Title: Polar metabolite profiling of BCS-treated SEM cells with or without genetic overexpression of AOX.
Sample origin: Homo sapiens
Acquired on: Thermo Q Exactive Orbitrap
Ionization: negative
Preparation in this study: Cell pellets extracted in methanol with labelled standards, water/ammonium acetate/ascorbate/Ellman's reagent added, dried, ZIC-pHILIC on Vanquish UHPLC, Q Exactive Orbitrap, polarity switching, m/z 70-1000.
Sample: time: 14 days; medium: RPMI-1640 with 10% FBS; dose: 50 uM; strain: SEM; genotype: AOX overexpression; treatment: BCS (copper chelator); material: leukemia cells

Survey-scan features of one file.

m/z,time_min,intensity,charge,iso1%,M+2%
173.009,10.65,2.6e6,-,-,-
94.980,10.70,3.2e6,-,-,-
179.056,10.73,1.3e7,1,7,1
317.032,10.75,1.5e6,1,12,3
133.014,10.75,2.3e7,1,5,-
115.003,10.75,2.8e6,1,4,-
138.020,10.88,2.0e6,-,-,-
138.019,10.96,1.9e6,-,-,-
136.033,10.98,3.4e6,-,-,-
437.019,10.98,1.5e6,1,15,-
423.022,11.01,4.5e7,1,14,3
207.014,11.01,1.7e7,1,7,2
422.026,11.01,1.1e7,-,-,-
135.030,11.03,7.7e7,-,-,-
91.022,11.03,1.8e6,-,-,-
91.022,11.11,2.0e6,-,-,-
138.019,11.11,1.8e6,-,-,-
565.049,11.13,2.8e6,1,18,6
505.988,11.13,1.1e7,1,11,4
527.957,11.13,2.9e6,1,23,14
263.475,11.18,1.5e6,-,-,-
138.019,11.21,1.7e6,-,-,-
94.980,11.23,3.0e6,-,-,-
138.020,11.29,1.8e6,-,-,-
91.022,11.54,1.9e6,-,-,-
138.020,11.57,1.9e6,-,-,-
94.980,11.69,3.1e6,-,-,-
88.988,11.69,1.6e6,-,-,-
138.020,11.75,1.7e6,-,-,-
165.040,11.77,7.3e6,-,-,-
209.030,11.77,3.6e6,1,7,-
88.988,11.82,1.5e7,1,2,-
288.949,11.85,1.5e6,-,-,-
138.020,11.98,1.6e6,-,-,-
94.980,12.00,2.6e6,-,-,-
216.015,12.10,1.6e6,-,-,-
154.014,12.13,4.9e6,1,7,-
482.961,12.15,2.8e6,1,11,4
191.020,12.23,1.2e7,1,7,2
213.981,12.23,5.9e6,-,-,-
123.999,12.26,8.1e6,-,-,-
106.996,12.28,5.0e6,-,-,-
197.976,12.28,2.0e6,-,-,-
197.979,12.33,3.2e6,-,-,-
122.991,12.33,2.7e6,1,10,-
200.985,12.33,1.9e6,-,-,-
197.986,12.36,5.3e8,1,8,5
153.997,12.36,9.1e7,1,7,4
152.989,12.36,5.9e6,1,12,9
108.004,12.36,3.2e6,1,8,-
151.994,12.36,3.1e6,1,7,24
110.991,12.36,1.4e6,-,-,-
106.996,12.38,6.9e6,-,-,-
197.996,12.38,3.3e6,-,-,-
197.977,12.38,3.1e6,-,-,-
197.914,12.38,1.4e6,-,-,-
138.020,12.49,1.9e6,-,-,-
169.992,12.49,1.8e6,-,-,-
129.019,12.56,2.5e6,-,-,-
173.009,12.56,2.0e6,1,7,-
91.022,12.64,2.0e6,-,-,-
198.004,12.87,1.5e6,1,9,2
216.015,12.90,2.9e6,1,8,-
94.980,13.72,2.4e6,-,-,-
320.062,13.78,7.8e6,1,12,2
302.052,13.78,3.9e6,1,13,2
91.022,13.96,1.8e6,-,-,-
173.104,14.16,2.0e6,1,7,-
94.980,14.32,2.3e6,-,-,-
91.022,14.34,1.6e6,-,-,-
91.022,14.42,1.5e6,-,-,-
91.022,14.81,1.6e6,-,-,-
91.022,15.28,1.5e6,-,-,-
410.960,15.37,1.0e7,1,17,8
91.022,15.66,1.5e6,-,-,-
91.022,15.79,1.5e6,-,-,-
91.022,15.90,1.6e6,-,-,-
94.980,16.05,2.1e6,-,-,-
91.022,16.18,1.7e6,-,-,-
94.980,16.26,2.1e6,-,-,-
91.022,16.31,1.6e6,-,-,-
91.022,16.49,1.5e6,-,-,-
91.022,16.70,1.5e6,-,-,-
94.980,16.83,2.1e6,-,-,-
91.022,16.94,1.5e6,-,-,-
91.022,17.33,1.5e6,-,-,-
94.981,17.38,1.9e6,-,-,-
91.022,17.46,1.6e6,-,-,-
91.022,17.85,1.6e6,-,-,-
94.980,17.92,2.5e6,-,-,-
376.907,18.04,2.1e6,1,6,-
791.743,18.04,2.4e6,-,-,-
579.811,18.04,1.4e6,1,10,-
162.960,18.07,6.1e7,-,-,-
347.886,18.07,1.6e7,-,-,-
367.882,18.07,1.4e7,-,-,-
506.831,18.07,1.4e7,-,-,-
612.799,18.07,1.3e7,-,-,-
546.823,18.07,8.4e6,1,6,-
718.763,18.07,6.1e6,-,-,-
930.693,18.07,4.8e6,1,13,6
559.815,18.07,3.2e6,-,-,-
204.970,18.07,2.8e6,-,-,-
206.950,18.07,2.4e6,-,-,-
140.978,18.07,2.3e6,-,-,-
416.899,18.07,1.8e6,-,-,-
844.727,18.07,1.7e6,-,-,-
228.932,18.09,7.2e7,1,3,1
334.896,18.09,4.5e7,-,-,-
348.387,18.09,1.5e6,-,-,-
400.868,18.09,4.8e7,1,5,-
294.903,18.09,4.4e7,1,4,-
440.860,18.09,2.1e7,-,-,-
268.924,18.09,1.3e7,-,-,-
166.957,18.09,1.1e7,-,-,-
100.985,18.09,1.0e7,-,-,-
824.728,18.09,9.0e6,-,-,-
665.780,18.09,3.2e6,-,-,-
632.795,18.09,3.2e6,-,-,-
685.778,18.09,3.0e6,1,14,-
771.747,18.09,2.7e6,-,-,-
401.369,18.09,1.5e6,-,-,-
80.012,18.09,1.4e6,-,-,-
335.899,18.11,1.6e6,-,-,-
188.939,18.11,3.9e7,-,-,-
122.967,18.11,3.5e7,-,-,-
738.759,18.11,2.8e6,-,-,-
312.914,18.11,2.0e6,-,-,-
145.983,18.11,1.9e6,-,-,-
184.968,18.11,1.8e6,-,-,-
270.942,18.14,3.1e6,-,-,-
652.790,18.14,2.0e6,1,19,-
310.935,18.16,2.7e6,-,-,-
91.022,18.38,1.7e6,-,-,-
244.905,18.49,2.8e6,1,3,6
310.877,18.49,1.9e6,1,3,6
116.959,18.49,1.8e6,-,-,-
204.913,18.51,4.0e6,-,-,-
138.941,18.56,2.4e6,-,-,-
260.879,18.56,1.4e6,1,3,14
220.887,18.63,3.1e6,1,2,14
72.970,18.69,1.6e6,-,-,-
116.959,18.72,5.4e6,-,-,-
160.949,18.72,1.6e6,1,3,-
236.861,18.74,2.7e6,1,2,23
91.022,19.19,1.4e6,-,-,-
94.980,19.50,1.6e6,-,-,-
94.980,19.60,1.7e6,-,-,-
94.980,19.78,1.7e6,-,-,-
